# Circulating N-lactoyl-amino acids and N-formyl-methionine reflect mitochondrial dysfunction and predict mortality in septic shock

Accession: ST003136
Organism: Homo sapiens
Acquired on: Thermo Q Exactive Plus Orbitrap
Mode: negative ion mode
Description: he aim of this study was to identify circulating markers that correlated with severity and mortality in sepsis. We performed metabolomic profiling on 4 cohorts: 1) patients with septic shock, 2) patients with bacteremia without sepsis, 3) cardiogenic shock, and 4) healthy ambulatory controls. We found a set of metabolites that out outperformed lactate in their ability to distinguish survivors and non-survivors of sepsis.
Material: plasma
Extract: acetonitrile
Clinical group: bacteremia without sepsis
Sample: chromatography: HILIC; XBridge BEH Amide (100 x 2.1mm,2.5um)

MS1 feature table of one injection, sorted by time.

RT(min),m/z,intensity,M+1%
11.11,105.047,5.4e4,-
11.11,387.026,3.7e4,-
11.15,173.957,4.3e5,-
11.17,256.950,5.7e4,-
11.19,192.911,8.4e4,-
11.19,118.927,4.0e4,-
11.21,194.947,8.1e4,-
11.28,298.932,1.1e5,-
11.30,236.953,5.0e4,-
11.37,176.936,3.5e4,-
11.46,195.906,2.4e5,-
11.48,117.929,1.5e5,-
11.59,119.035,5.8e5,-
11.59,314.906,3.3e4,-
11.67,191.029,2.6e4,-
11.72,114.934,6.7e4,-
11.74,272.883,2.2e5,-
11.74,196.903,6.5e4,-
11.74,273.883,4.8e4,-
11.74,191.011,2.6e4,-
11.76,78.959,3.9e5,-
11.76,246.950,4.8e4,-
11.78,172.952,3.1e4,-
11.78,254.913,2.7e4,-
11.85,252.924,1.0e5,-
11.85,350.861,4.0e4,-
11.87,174.947,3.5e5,-
11.87,234.914,5.8e4,-
11.87,276.895,3.0e4,-
11.94,191.011,2.6e4,-
12.05,143.916,1.6e5,-
12.24,173.957,4.1e5,-
12.42,116.929,8.4e5,-
12.44,173.957,4.3e5,-
12.53,173.957,4.3e5,-
12.60,195.913,2.8e4,-
12.82,172.950,3.5e4,-
12.91,91.030,1.2e5,-
12.97,173.957,4.9e5,-
13.04,172.950,3.9e4,-
